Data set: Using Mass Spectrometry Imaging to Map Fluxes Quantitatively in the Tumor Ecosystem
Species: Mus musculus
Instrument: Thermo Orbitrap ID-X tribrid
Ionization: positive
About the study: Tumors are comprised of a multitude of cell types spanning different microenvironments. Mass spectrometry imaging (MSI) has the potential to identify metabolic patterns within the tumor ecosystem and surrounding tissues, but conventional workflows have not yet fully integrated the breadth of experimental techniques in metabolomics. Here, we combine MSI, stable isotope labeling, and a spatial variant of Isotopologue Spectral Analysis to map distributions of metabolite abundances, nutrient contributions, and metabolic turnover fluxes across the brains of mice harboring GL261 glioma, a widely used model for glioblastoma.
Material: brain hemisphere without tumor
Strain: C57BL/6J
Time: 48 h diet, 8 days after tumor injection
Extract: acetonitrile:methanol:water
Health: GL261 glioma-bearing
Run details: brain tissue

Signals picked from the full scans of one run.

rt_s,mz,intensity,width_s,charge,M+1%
35,122.096,1.6e5,13,1,7
37,212.095,4.3e5,8,1,7
37,171.113,6.4e4,8,-,-
37,239.139,5.7e4,8,-,-
39,79.042,1.4e5,19,-,-
41,788.544,2.8e5,9,1,44
41,884.544,1.9e5,9,-,-
41,492.324,7.3e4,7,-,-
42,836.543,4.7e6,10,1,55
42,790.559,3.2e5,9,1,36
42,812.544,2.3e5,12,1,30
42,840.575,1.8e5,10,1,70
42,92.949,1.5e5,9,-,-
42,627.535,1.3e5,9,-,-
42,762.528,1.2e5,10,-,-
44,680.480,6.8e5,7,1,46
44,173.477,5.1e5,10,-,-
44,662.572,3.4e5,7,-,-
44,876.560,2.0e5,8,-,-
44,564.535,1.9e5,7,-,-
44,718.538,1.7e5,7,1,40
44,835.532,1.3e5,7,-,-
44,780.591,1.2e5,8,1,36
44,812.654,1.1e5,5,-,-
44,887.563,1.1e5,7,-,-
44,834.528,1.1e5,9,-,-
44,781.557,1.1e5,12,-,-
44,720.554,1.1e5,15,-,-
44,804.553,1.1e5,15,-,-
44,88.061,1.0e5,7,-,-
44,840.553,9.7e4,10,-,-
44,820.586,7.0e4,18,-,-
44,886.551,6.7e4,9,-,-
44,812.523,6.2e4,5,-,-
44,880.513,5.6e4,9,-,-
44,91.054,5.3e4,12,-,-
46,427.378,1.6e7,12,1,29
46,810.600,7.2e6,15,1,54
46,444.405,6.9e6,10,1,25
46,806.569,6.5e6,15,1,47
